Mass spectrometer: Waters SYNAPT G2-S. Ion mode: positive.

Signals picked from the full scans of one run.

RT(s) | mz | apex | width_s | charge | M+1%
77 | 438.197 | 1.1e4 | 5 | 1 | 19
78 | 140.071 | 1.0e4 | 3 | - | -
78 | 144.066 | 1.0e4 | 6 | - | -
78 | 542.256 | 9.6e3 | 3 | - | -
79 | 153.041 | 3.5e4 | 3 | - | -
80 | 338.087 | 5.4e4 | 5 | - | -
80 | 215.049 | 1.8e4 | 4 | - | -
80 | 290.134 | 1.8e4 | 4 | - | -
80 | 313.140 | 1.1e4 | 4 | - | -
80 | 162.055 | 9.4e3 | 5 | 1 | 11
80 | 295.129 | 8.7e3 | 5 | - | -
81 | 166.073 | 1.0e5 | 4 | - | -
81 | 262.165 | 6.1e4 | 5 | - | -
81 | 298.114 | 9.3e3 | 7 | - | -
83 | 283.139 | 2.9e4 | 5 | 1 | 11
83 | 152.057 | 2.0e4 | 4 | - | -
83 | 112.076 | 1.8e4 | 7 | - | -
83 | 150.092 | 1.8e4 | 5 | - | -
83 | 297.108 | 1.6e4 | 6 | - | -
83 | 239.100 | 1.1e4 | 5 | - | -
84 | 285.156 | 1.7e5 | 4 | 1 | 11
84 | 281.149 | 2.3e4 | 6 | - | -
84 | 350.123 | 1.8e4 | 7 | - | -
84 | 282.146 | 9.5e3 | 8 | - | -
84 | 511.251 | 9.5e3 | 8 | - | -
85 | 254.102 | 7.1e4 | 4 | 1 | 11
85 | 245.150 | 4.5e4 | 6 | 1 | 11
85 | 473.177 | 2.7e4 | 4 | 1 | 22
85 | 199.108 | 2.4e4 | 4 | - | -
85 | 568.272 | 2.2e4 | 3 | 1 | 33
85 | 132.066 | 2.1e4 | 6 | 1 | 8
85 | 247.129 | 1.6e4 | 4 | - | -
85 | 302.171 | 1.1e4 | 4 | - | -
85 | 255.145 | 1.1e4 | 4 | - | -
86 | 127.039 | 4.3e5 | 3 | - | -
86 | 303.071 | 1.5e5 | 3 | - | -
86 | 325.053 | 6.7e4 | 4 | - | -
86 | 367.150 | 4.7e4 | 5 | - | -
86 | 181.097 | 1.2e4 | 5 | - | -
86 | 194.067 | 9.6e3 | 5 | - | -
87 | 206.045 | 6.3e4 | 4 | - | -
87 | 311.125 | 4.4e4 | 3 | - | -
87 | 126.092 | 4.4e4 | 4 | - | -
87 | 440.214 | 2.1e4 | 4 | 1 | 21
87 | 172.097 | 2.1e4 | 4 | 1 | 9
87 | 182.081 | 1.7e4 | 4 | - | -
87 | 285.145 | 1.6e4 | 3 | - | -
87 | 213.124 | 1.3e4 | 4 | - | -
87 | 169.097 | 1.1e4 | 4 | - | -
87 | 253.116 | 1.1e4 | 4 | - | -
87 | 178.050 | 1.0e4 | 4 | - | -
87 | 189.123 | 9.2e3 | 4 | - | -
88 | 120.081 | 7.8e4 | 4 | - | -
88 | 310.129 | 4.4e4 | 4 | - | -
88 | 384.115 | 3.1e4 | 4 | - | -
88 | 166.086 | 1.8e4 | 4 | - | -
88 | 343.161 | 1.5e4 | 3 | - | -
88 | 366.118 | 1.5e4 | 4 | - | -
88 | 244.118 | 8.8e3 | 7 | - | -
88 | 156.102 | 8.7e3 | 5 | - | -
88 | 261.145 | 8.7e3 | 7 | - | -
89 | 192.102 | 3.1e4 | 4 | - | -
89 | 180.088 | 2.1e4 | 4 | - | -
89 | 253.155 | 1.8e4 | 3 | - | -
89 | 255.134 | 1.7e4 | 6 | - | -
89 | 261.123 | 1.4e4 | 3 | - | -
89 | 210.113 | 1.0e4 | 4 | - | -
90 | 297.145 | 2.1e6 | 3 | 1 | 14
90 | 220.118 | 2.2e5 | 3 | - | -
90 | 202.107 | 7.2e4 | 3 | - | -
90 | 184.097 | 4.2e4 | 4 | - | -
90 | 287.160 | 3.0e4 | 4 | - | -
90 | 189.087 | 2.5e4 | 4 | - | -
90 | 242.100 | 2.1e4 | 3 | - | -
90 | 243.134 | 1.5e4 | 4 | 1 | 15
90 | 116.071 | 1.2e4 | 4 | - | -
90 | 202.053 | 1.1e4 | 3 | - | -
91 | 279.134 | 6.4e4 | 5 | 1 | 14
91 | 283.129 | 1.0e4 | 4 | - | -
91 | 268.118 | 9.6e3 | 3 | - | -
92 | 273.145 | 1.5e4 | 3 | - | -
92 | 227.139 | 1.1e4 | 4 | - | -
92 | 198.113 | 1.1e4 | 4 | - | -
93 | 325.139 | 8.1e4 | 4 | 1 | 15
93 | 226.108 | 5.8e4 | 4 | - | -
93 | 280.165 | 2.0e4 | 6 | - | -
93 | 129.055 | 1.8e4 | 6 | - | -
93 | 132.066 | 1.7e4 | 4 | - | -
93 | 330.082 | 1.3e4 | 5 | - | -
93 | 154.050 | 9.7e3 | 6 | - | -
94 | 206.045 | 9.0e5 | 3 | 1 | 9
94 | 311.160 | 2.5e5 | 4 | - | -
94 | 178.050 | 1.6e5 | 3 | - | -
94 | 188.034 | 1.3e5 | 3 | - | -
94 | 160.039 | 9.4e4 | 3 | - | -
95 | 247.129 | 4.0e4 | 6 | 1 | 10
95 | 136.062 | 2.4e4 | 3 | - | -
95 | 201.123 | 1.9e4 | 6 | - | -
95 | 232.155 | 9.5e3 | 6 | - | -
95 | 299.160 | 8.5e3 | 4 | - | -
96 | 204.069 | 2.9e4 | 4 | - | -
96 | 269.149 | 8.7e3 | 8 | - | -
97 | 188.071 | 4.3e4 | 4 | - | -
97 | 240.124 | 2.8e4 | 6 | - | -
97 | 229.155 | 2.6e4 | 5 | 1 | 14
97 | 304.150 | 1.9e4 | 4 | - | -
97 | 146.060 | 1.8e4 | 4 | - | -
97 | 186.058 | 1.7e4 | 4 | - | -
97 | 116.071 | 1.3e4 | 6 | - | -
97 | 190.086 | 1.2e4 | 5 | - | -
99 | 610.319 | 1.9e4 | 4 | - | -
99 | 382.110 | 1.4e4 | 4 | - | -
100 | 190.050 | 3.0e5 | 5 | - | -
100 | 144.045 | 5.5e4 | 5 | 1 | 9
100 | 150.055 | 2.2e4 | 4 | - | -
101 | 281.113 | 2.8e4 | 4 | - | -
101 | 209.129 | 1.1e4 | 3 | - | -
101 | 235.108 | 1.1e4 | 4 | - | -
102 | 145.087 | 3.5e4 | 3 | - | -
102 | 116.052 | 1.2e4 | 4 | - | -
102 | 585.289 | 9.9e3 | 5 | - | -
102 | 447.092 | 8.6e3 | 4 | - | -
103 | 154.086 | 1.2e4 | 3 | - | -
103 | 210.113 | 1.0e4 | 4 | - | -
104 | 338.087 | 9.9e5 | 3 | 1 | 13
104 | 162.055 | 2.9e5 | 3 | 1 | 8
104 | 295.129 | 4.0e4 | 5 | - | -
104 | 166.087 | 1.9e4 | 4 | - | -
104 | 346.222 | 1.0e4 | 6 | - | -
104 | 120.081 | 8.7e3 | 13 | - | -
106 | 241.086 | 1.1e4 | 5 | - | -
107 | 147.044 | 3.4e4 | 3 | - | -
107 | 310.165 | 1.8e4 | 6 | 1 | 22
107 | 179.070 | 1.0e4 | 4 | - | -
107 | 119.049 | 8.5e3 | 3 | - | -
108 | 239.139 | 6.3e4 | 3 | 1 | 13
108 | 134.097 | 3.3e4 | 3 | - | -
108 | 197.129 | 1.7e4 | 4 | 1 | 11
108 | 208.097 | 1.7e4 | 4 | - | -
108 | 236.092 | 1.3e4 | 4 | - | -
109 | 377.145 | 1.2e5 | 3 | - | -
109 | 168.113 | 2.6e4 | 4 | - | -
109 | 227.128 | 2.4e4 | 4 | - | -
109 | 217.097 | 1.6e4 | 4 | - | -
109 | 209.117 | 1.6e4 | 6 | - | -
109 | 411.162 | 1.5e4 | 4 | 1 | 20
109 | 191.107 | 1.1e4 | 4 | - | -
110 | 263.103 | 2.5e4 | 5 | - | -
110 | 203.081 | 1.6e4 | 5 | - | -
110 | 245.092 | 1.5e4 | 4 | 1 | 15
110 | 175.086 | 1.3e4 | 3 | - | -
110 | 221.092 | 1.2e4 | 3 | - | -
110 | 130.065 | 9.9e3 | 4 | - | -
111 | 166.123 | 9.9e3 | 4 | - | -
112 | 366.154 | 4.3e5 | 4 | - | -
112 | 164.071 | 2.5e5 | 5 | - | -
112 | 190.123 | 4.4e4 | 4 | - | -
112 | 276.126 | 1.0e4 | 5 | - | -
112 | 244.097 | 9.9e3 | 5 | - | -
112 | 259.100 | 9.2e3 | 4 | 1 | 13
113 | 118.066 | 6.3e4 | 5 | - | -
113 | 263.139 | 3.2e4 | 13 | 1 | 15
113 | 116.071 | 9.9e3 | 14 | - | -
115 | 226.144 | 5.8e4 | 4 | - | -
115 | 109.102 | 8.7e3 | 5 | - | -
116 | 279.134 | 1.1e5 | 5 | - | -
116 | 237.123 | 5.3e4 | 5 | - | -
116 | 319.126 | 3.2e4 | 5 | - | -
116 | 251.139 | 3.1e4 | 5 | - | -
116 | 192.102 | 2.1e4 | 5 | - | -
116 | 417.118 | 2.0e4 | 3 | - | -
116 | 134.097 | 1.5e4 | 6 | - | -
116 | 261.123 | 1.0e4 | 7 | 1 | 19
117 | 209.117 | 8.8e3 | 3 | - | -
118 | 519.115 | 2.1e4 | 3 | - | -
119 | 197.117 | 1.8e4 | 4 | - | -
119 | 285.123 | 1.1e4 | 5 | 1 | 17
119 | 302.149 | 1.0e4 | 6 | - | -
120 | 162.055 | 2.4e4 | 3 | - | -
120 | 493.280 | 9.5e3 | 3 | - | -
121 | 226.144 | 8.7e4 | 3 | - | -
121 | 428.189 | 4.2e4 | 3 | - | -
121 | 234.149 | 3.7e4 | 4 | - | -
121 | 444.161 | 1.4e4 | 5 | - | -
121 | 109.101 | 1.2e4 | 4 | - | -
123 | 172.097 | 7.2e4 | 3 | - | -
123 | 297.144 | 2.4e4 | 4 | 1 | 12
123 | 255.134 | 9.2e3 | 4 | - | -
123 | 251.139 | 9.2e3 | 4 | - | -
124 | 295.078 | 2.8e4 | 3 | - | -
125 | 257.081 | 1.3e5 | 4 | 1 | 13
125 | 433.112 | 6.5e4 | 3 | 1 | 21
125 | 146.060 | 4.0e4 | 4 | - | -
126 | 194.081 | 8.4e3 | 3 | - | -
127 | 180.102 | 3.6e4 | 4 | - | -
127 | 208.097 | 1.6e4 | 4 | - | -
127 | 331.136 | 9.7e3 | 3 | - | -
128 | 234.149 | 8.4e3 | 4 | - | -
129 | 182.129 | 3.5e4 | 4 | 1 | 8
129 | 170.097 | 1.2e4 | 4 | 1 | 17
131 | 592.297 | 9.1e3 | 17 | 1 | 30
132 | 431.097 | 5.8e4 | 6 | - | -
132 | 255.065 | 3.4e4 | 5 | - | -
132 | 316.212 | 1.3e4 | 3 | - | -
133 | 297.144 | 3.0e4 | 4 | 1 | 15
133 | 216.123 | 2.4e4 | 4 | 1 | 12
133 | 319.126 | 1.8e4 | 3 | - | -
133 | 238.105 | 1.5e4 | 4 | 1 | 12
133 | 438.239 | 9.3e3 | 3 | - | -
136 | 206.079 | 1.5e4 | 4 | - | -
136 | 109.065 | 8.7e3 | 4 | - | -
137 | 267.079 | 1.4e4 | 3 | - | -
138 | 130.066 | 1.7e5 | 3 | - | -
138 | 233.092 | 4.3e4 | 3 | - | -
139 | 182.129 | 1.5e5 | 4 | 1 | 10
139 | 452.155 | 1.2e4 | 3 | - | -
139 | 259.096 | 9.3e3 | 3 | - | -
141 | 257.081 | 2.6e5 | 4 | 1 | 12
141 | 433.113 | 2.2e4 | 4 | 1 | 20
141 | 455.095 | 2.0e4 | 4 | - | -
141 | 376.150 | 1.0e4 | 4 | - | -
145 | 226.144 | 4.0e4 | 5 | 1 | 11
145 | 208.095 | 3.3e4 | 5 | - | -
145 | 186.113 | 1.8e4 | 5 | - | -
145 | 248.126 | 1.2e4 | 6 | - | -
145 | 266.137 | 1.0e4 | 5 | - | -
146 | 190.123 | 1.0e4 | 10 | 1 | 13
147 | 447.092 | 2.0e5 | 5 | 1 | 18
147 | 271.060 | 1.6e5 | 5 | 1 | 14
147 | 433.113 | 1.9e4 | 5 | 1 | 21
147 | 270.080 | 1.2e4 | 10 | 1 | 14
148 | 344.207 | 1.4e4 | 3 | - | -
149 | 503.118 | 7.1e4 | 4 | 1 | 23
149 | 316.212 | 3.4e4 | 3 | 1 | 16
149 | 255.065 | 2.2e4 | 4 | 1 | 14
151 | 234.149 | 1.5e4 | 4 | 1 | 17
152 | 230.139 | 4.3e4 | 4 | 1 | 12
152 | 252.121 | 3.8e4 | 4 | - | -
152 | 212.128 | 1.1e4 | 4 | 1 | 19
153 | 273.076 | 4.1e4 | 3 | - | -
153 | 449.108 | 1.8e4 | 3 | 1 | 22
153 | 373.147 | 1.1e4 | 4 | - | -
153 | 614.208 | 8.6e3 | 4 | - | -
154 | 316.212 | 6.0e4 | 4 | 1 | 17
156 | 226.144 | 8.4e3 | 4 | - | -
157 | 202.123 | 1.8e4 | 4 | - | -
159 | 206.081 | 1.1e4 | 4 | - | -
161 | 239.139 | 3.5e4 | 5 | 1 | 12
161 | 271.060 | 2.8e4 | 4 | 1 | 14
161 | 134.097 | 1.9e4 | 5 | 1 | 10
161 | 305.111 | 1.4e4 | 5 | - | -
161 | 242.139 | 1.3e4 | 5 | 1 | 13
161 | 264.121 | 9.9e3 | 5 | 1 | 12
161 | 197.129 | 9.4e3 | 5 | - | -
161 | 226.144 | 8.9e3 | 5 | - | -
164 | 191.118 | 1.7e4 | 3 | - | -
165 | 289.116 | 3.5e4 | 4 | 1 | 13
165 | 252.159 | 1.4e4 | 6 | 1 | 21
166 | 230.079 | 2.2e4 | 3 | - | -
166 | 105.070 | 1.3e4 | 4 | - | -
166 | 453.133 | 1.2e4 | 3 | - | -
166 | 133.065 | 9.4e3 | 4 | - | -
166 | 208.097 | 8.7e3 | 3 | - | -
168 | 220.064 | 6.1e4 | 5 | 1 | 9
168 | 145.991 | 1.5e4 | 5 | 1 | 6
168 | 346.222 | 1.1e4 | 4 | 1 | 16
169 | 267.137 | 2.3e4 | 7 | 1 | 19
170 | 175.148 | 1.3e4 | 4 | - | -
171 | 170.118 | 8.2e3 | 3 | - | -
173 | 309.145 | 3.6e4 | 4 | 1 | 14
175 | 177.164 | 4.3e4 | 6 | 1 | 14
175 | 411.199 | 2.8e4 | 6 | 1 | 20
175 | 271.060 | 9.3e3 | 4 | 1 | 15
176 | 170.060 | 1.1e4 | 4 | - | -
176 | 387.162 | 8.5e3 | 4 | 1 | 14
177 | 273.076 | 1.2e4 | 5 | - | -
178 | 146.060 | 1.6e4 | 4 | - | -
178 | 118.066 | 1.4e4 | 5 | - | -
181 | 186.113 | 2.1e4 | 4 | 1 | 11
181 | 266.139 | 9.4e3 | 6 | - | -
181 | 130.065 | 8.4e3 | 5 | - | -
182 | 200.128 | 1.6e4 | 4 | - | -
182 | 240.121 | 1.6e4 | 4 | - | -
184 | 416.264 | 1.9e4 | 4 | 1 | 21
185 | 436.160 | 5.1e4 | 4 | 1 | 19
185 | 243.102 | 4.0e4 | 4 | 1 | 14
185 | 441.115 | 2.4e4 | 4 | 1 | 22
185 | 383.113 | 1.2e4 | 4 | 1 | 20
186 | 131.050 | 2.4e5 | 4 | 1 | 8
186 | 103.055 | 1.2e5 | 4 | 1 | 7
186 | 228.064 | 3.6e4 | 4 | 1 | 10
186 | 654.176 | 2.0e4 | 4 | 1 | 36
186 | 449.102 | 1.6e4 | 4 | 1 | 26
186 | 118.066 | 1.1e4 | 4 | - | -
186 | 206.081 | 1.1e4 | 4 | 1 | 9
189 | 297.145 | 7.9e4 | 4 | 1 | 14
189 | 319.126 | 2.0e4 | 4 | - | -
189 | 255.134 | 1.2e4 | 4 | - | -
189 | 192.102 | 1.1e4 | 4 | - | -
191 | 243.102 | 8.6e4 | 5 | 1 | 14
191 | 436.160 | 6.3e4 | 5 | 1 | 21
191 | 383.113 | 6.1e4 | 5 | 1 | 21
191 | 441.116 | 3.1e4 | 5 | 1 | 20
191 | 308.104 | 2.0e4 | 5 | - | -
191 | 419.134 | 2.0e4 | 4 | 1 | 19
191 | 123.044 | 1.7e4 | 5 | 1 | 6
191 | 457.087 | 1.0e4 | 5 | 1 | 22
191 | 309.110 | 9.8e3 | 5 | - | -
191 | 107.050 | 9.5e3 | 5 | - | -
191 | 267.102 | 8.3e3 | 5 | - | -
193 | 372.238 | 1.9e4 | 5 | 1 | 20
194 | 278.137 | 2.0e4 | 5 | 1 | 15
194 | 238.144 | 1.6e4 | 5 | 1 | 14
194 | 156.066 | 1.4e4 | 5 | - | -
194 | 163.112 | 9.1e3 | 5 | 1 | 12
196 | 255.065 | 5.1e4 | 13 | - | -
196 | 335.022 | 8.9e3 | 12 | 1 | 16
199 | 507.113 | 9.6e3 | 4 | 1 | 27
200 | 459.128 | 8.4e3 | 4 | 1 | 26
202 | 239.139 | 2.4e4 | 4 | 1 | 13
202 | 134.097 | 1.1e4 | 4 | - | -
210 | 216.138 | 8.1e4 | 5 | 1 | 13
210 | 150.092 | 2.1e4 | 5 | - | -
210 | 201.115 | 1.6e4 | 5 | - | -
213 | 245.095 | 6.0e4 | 5 | 1 | 10
215 | 519.112 | 6.9e4 | 4 | 1 | 23
215 | 175.148 | 1.8e4 | 4 | 1 | 15
215 | 271.060 | 1.8e4 | 4 | 1 | 15
215 | 409.183 | 1.7e4 | 4 | 1 | 22
223 | 281.149 | 8.9e3 | 5 | - | -
224 | 303.131 | 2.5e4 | 5 | 1 | 16
225 | 270.170 | 1.5e5 | 5 | 1 | 13
225 | 252.159 | 1.0e5 | 5 | - | -
225 | 292.152 | 6.4e4 | 5 | 1 | 13
225 | 177.128 | 2.7e4 | 5 | 1 | 12
225 | 135.117 | 1.1e4 | 5 | - | -
225 | 149.133 | 9.2e3 | 5 | - | -
225 | 153.128 | 8.5e3 | 5 | - | -
226 | 299.055 | 9.5e3 | 5 | - | -
229 | 234.149 | 2.1e4 | 5 | 1 | 17
230 | 203.110 | 9.5e3 | 4 | 1 | 11
244 | 397.183 | 3.4e4 | 5 | 1 | 15
244 | 195.138 | 2.0e4 | 5 | 1 | 12
266 | 275.091 | 1.4e4 | 5 | 1 | 16
267 | 299.055 | 1.0e4 | 5 | - | -
270 | 255.065 | 8.5e4 | 4 | 1 | 13
272 | 257.081 | 1.0e4 | 6 | 1 | 16
283 | 445.113 | 2.2e4 | 5 | 1 | 22
283 | 269.081 | 1.0e4 | 5 | 1 | 16
292 | 374.254 | 1.1e4 | 6 | 1 | 19
316 | 285.076 | 1.3e4 | 4 | - | -
321 | 251.162 | 5.7e4 | 4 | 1 | 13
327 | 259.097 | 1.4e5 | 4 | - | -
327 | 435.128 | 3.2e4 | 4 | - | -
327 | 149.060 | 2.8e4 | 4 | - | -
329 | 298.201 | 2.9e4 | 4 | - | -
329 | 271.060 | 1.2e4 | 11 | - | -
331 | 705.381 | 6.0e4 | 6 | 1 | 32
332 | 374.254 | 3.6e4 | 5 | 1 | 17
334 | 344.153 | 8.6e3 | 5 | - | -
343 | 344.153 | 1.1e4 | 7 | 1 | 20
346 | 398.253 | 2.4e4 | 4 | - | -
350 | 1097.663 | 1.4e5 | 6 | - | -
350 | 1097.781 | 1.4e5 | 4 | 1 | 4
350 | 1166.330 | 1.3e5 | 4 | - | -
350 | 1166.392 | 1.1e5 | 4 | - | -
350 | 1036.683 | 1.1e5 | 5 | - | -
350 | 1166.016 | 7.6e4 | 4 | - | -
350 | 410.180 | 6.8e4 | 3 | - | -
350 | 1037.071 | 5.5e4 | 5 | - | -
350 | 1098.075 | 4.8e4 | 6 | - | -
350 | 1165.892 | 3.1e4 | 4 | - | -
350 | 982.015 | 3.1e4 | 5 | - | -
350 | 981.961 | 1.9e4 | 4 | - | -
350 | 888.822 | 1.3e4 | 5 | - | -
350 | 888.776 | 1.3e4 | 4 | - | -
350 | 888.728 | 9.8e3 | 4 | - | -
351 | 1166.266 | 1.3e5 | 4 | 1 | 5
351 | 1036.905 | 9.6e4 | 5 | - | -
351 | 1036.961 | 8.9e4 | 5 | - | -
351 | 982.331 | 7.7e4 | 4 | - | -
351 | 1037.016 | 7.1e4 | 6 | - | -
351 | 982.225 | 6.9e4 | 5 | - | -
351 | 1098.016 | 6.3e4 | 5 | - | -
351 | 933.315 | 3.4e4 | 5 | - | -
351 | 1100.072 | 1.8e4 | 7 | - | -
351 | 1168.765 | 1.6e4 | 5 | - | -
351 | 1038.901 | 1.5e4 | 7 | 3 | 245
351 | 984.116 | 1.3e4 | 8 | - | -
351 | 1168.455 | 1.2e4 | 8 | - | -
351 | 984.226 | 1.2e4 | 8 | - | -
351 | 982.700 | 1.1e4 | 8 | - | -
351 | 984.173 | 1.0e4 | 7 | - | -
351 | 984.383 | 9.7e3 | 8 | - | -
351 | 982.757 | 9.2e3 | 7 | - | -
351 | 1098.596 | 8.9e3 | 5 | - | -
351 | 1035.745 | 8.4e3 | 5 | - | -
352 | 1101.426 | 1.4e5 | 13 | - | -
352 | 1101.369 | 1.3e5 | 8 | - | -
352 | 1040.293 | 1.3e5 | 8 | - | -
